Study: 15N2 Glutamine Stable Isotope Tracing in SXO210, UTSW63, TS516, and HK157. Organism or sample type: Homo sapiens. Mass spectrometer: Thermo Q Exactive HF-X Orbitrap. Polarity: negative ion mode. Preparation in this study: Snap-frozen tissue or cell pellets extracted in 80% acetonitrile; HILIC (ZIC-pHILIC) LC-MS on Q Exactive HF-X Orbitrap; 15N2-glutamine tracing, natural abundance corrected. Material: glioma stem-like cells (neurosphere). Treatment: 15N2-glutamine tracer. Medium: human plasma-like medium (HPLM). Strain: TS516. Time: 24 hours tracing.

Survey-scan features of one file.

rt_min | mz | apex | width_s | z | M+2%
8.51 | 362.906 | 4.6e4 | 20 | - | -
8.51 | 280.957 | 4.5e4 | 14 | - | -
8.51 | 272.883 | 4.4e4 | 21 | - | -
8.51 | 195.905 | 4.1e4 | 15 | - | -
8.51 | 185.056 | 3.9e4 | 7 | - | -
8.53 | 232.924 | 3.0e5 | 12 | - | -
8.53 | 210.931 | 2.8e5 | 19 | - | -
8.53 | 258.921 | 2.8e5 | 23 | - | -
8.53 | 74.025 | 2.1e5 | 19 | - | -
8.53 | 128.010 | 1.7e5 | 25 | - | -
8.53 | 235.953 | 1.7e5 | 14 | - | -
8.53 | 215.067 | 1.3e5 | 9 | - | -
8.53 | 220.944 | 1.3e5 | 24 | - | -
8.53 | 174.954 | 1.1e5 | 20 | - | -
8.53 | 448.989 | 1.1e5 | 7 | - | -
8.53 | 286.912 | 1.0e5 | 11 | - | -
8.53 | 204.970 | 9.3e4 | 12 | - | -
8.53 | 276.931 | 8.1e4 | 12 | - | -
8.53 | 254.961 | 7.2e4 | 11 | - | -
8.53 | 96.960 | 5.8e4 | 11 | - | -
8.53 | 233.924 | 4.8e4 | 6 | - | -
8.53 | 286.916 | 4.5e4 | 14 | - | -
8.53 | 292.891 | 4.3e4 | 8 | - | -
8.53 | 313.931 | 4.1e4 | 11 | - | -
8.53 | 118.051 | 4.0e4 | 15 | - | -
8.53 | 302.099 | 3.8e4 | 7 | - | -
8.55 | 154.947 | 4.6e5 | 15 | - | -
8.55 | 232.979 | 1.8e5 | 19 | - | -
8.55 | 213.017 | 1.7e5 | 9 | - | -
8.55 | 313.052 | 1.5e5 | 12 | - | -
8.55 | 340.924 | 1.3e5 | 14 | - | -
8.55 | 179.014 | 1.2e5 | 55 | - | -
8.55 | 246.981 | 1.2e5 | 23 | - | -
8.55 | 198.954 | 9.8e4 | 21 | - | -
8.55 | 344.005 | 6.6e4 | 9 | - | -
8.55 | 236.918 | 6.4e4 | 23 | - | -
8.55 | 288.909 | 5.3e4 | 12 | - | -
8.55 | 119.031 | 4.1e4 | 21 | - | -
8.55 | 308.098 | 4.0e4 | 9 | - | -
8.57 | 116.972 | 1.9e5 | 22 | - | -
8.57 | 92.928 | 8.3e4 | 14 | - | -
8.57 | 118.969 | 6.4e4 | 21 | - | -
8.57 | 236.105 | 3.9e4 | 12 | - | -
8.59 | 210.038 | 7.8e4 | 8 | - | -
8.59 | 335.902 | 4.7e4 | 19 | - | -
8.61 | 144.066 | 2.8e5 | 8 | - | -
8.61 | 145.050 | 2.8e5 | 8 | - | -
8.61 | 231.062 | 2.4e5 | 7 | - | -
8.61 | 102.056 | 1.5e5 | 9 | - | -
8.61 | 160.949 | 5.2e4 | 42 | - | -
8.61 | 78.960 | 4.9e4 | 7 | - | -
8.61 | 100.077 | 4.0e4 | 5 | - | -
8.63 | 295.966 | 2.0e5 | 9 | - | -
8.63 | 318.986 | 1.8e5 | 8 | - | -
8.63 | 170.046 | 1.6e5 | 9 | - | -
8.63 | 217.083 | 1.5e5 | 8 | - | -
8.63 | 239.016 | 1.3e5 | 9 | - | -
8.63 | 297.106 | 9.8e4 | 7 | - | -
8.63 | 161.993 | 8.9e4 | 9 | - | -
8.63 | 243.062 | 7.2e4 | 6 | - | -
8.63 | 259.970 | 7.0e4 | 14 | - | -
8.63 | 400.989 | 6.9e4 | 8 | - | -
8.63 | 321.962 | 6.1e4 | 6 | - | -
8.63 | 269.089 | 4.9e4 | 8 | - | -
8.63 | 260.088 | 4.7e4 | 7 | - | -
8.63 | 439.950 | 4.6e4 | 10 | - | -
8.63 | 129.038 | 4.2e4 | 11 | - | -
8.63 | 481.987 | 4.2e4 | 5 | - | -
8.63 | 173.056 | 4.1e4 | 8 | - | -
8.63 | 470.049 | 4.0e4 | 13 | - | -
8.63 | 340.997 | 3.9e4 | 5 | - | -
8.65 | 275.125 | 7.5e5 | 8 | 1 | -
8.65 | 217.029 | 7.4e5 | 5 | - | -
8.65 | 222.015 | 7.4e5 | 12 | - | -
8.65 | 303.012 | 4.4e5 | 7 | 1 | -
8.65 | 258.038 | 3.4e5 | 8 | - | -
8.65 | 217.989 | 3.3e5 | 10 | - | -
8.65 | 281.030 | 2.0e5 | 7 | - | -
8.65 | 99.045 | 1.3e5 | 7 | - | -
8.65 | 140.042 | 1.2e5 | 7 | - | -
8.65 | 243.996 | 8.4e4 | 12 | - | -
8.65 | 362.950 | 8.0e4 | 7 | - | -
8.65 | 385.015 | 7.8e4 | 9 | - | -
8.65 | 466.013 | 6.6e4 | 7 | - | -
8.65 | 351.099 | 5.6e4 | 6 | - | -
8.65 | 423.976 | 5.5e4 | 12 | - | -
8.65 | 140.008 | 5.5e4 | 7 | - | -
8.65 | 313.080 | 5.3e4 | 5 | - | -
8.65 | 224.989 | 5.0e4 | 7 | - | -
8.65 | 492.031 | 4.9e4 | 9 | - | -
8.65 | 172.970 | 4.3e4 | 16 | - | -
8.67 | 341.973 | 2.0e5 | 13 | - | -
8.67 | 237.988 | 1.9e5 | 12 | - | -
8.67 | 326.000 | 1.5e5 | 14 | - | -
8.67 | 257.114 | 1.3e5 | 7 | - | -
8.67 | 319.991 | 8.6e4 | 10 | - | -
8.67 | 137.018 | 7.7e4 | 52 | - | -
8.67 | 265.019 | 7.6e4 | 8 | - | -
8.67 | 140.007 | 7.1e4 | 7 | - | -
8.67 | 260.023 | 5.8e4 | 7 | - | -
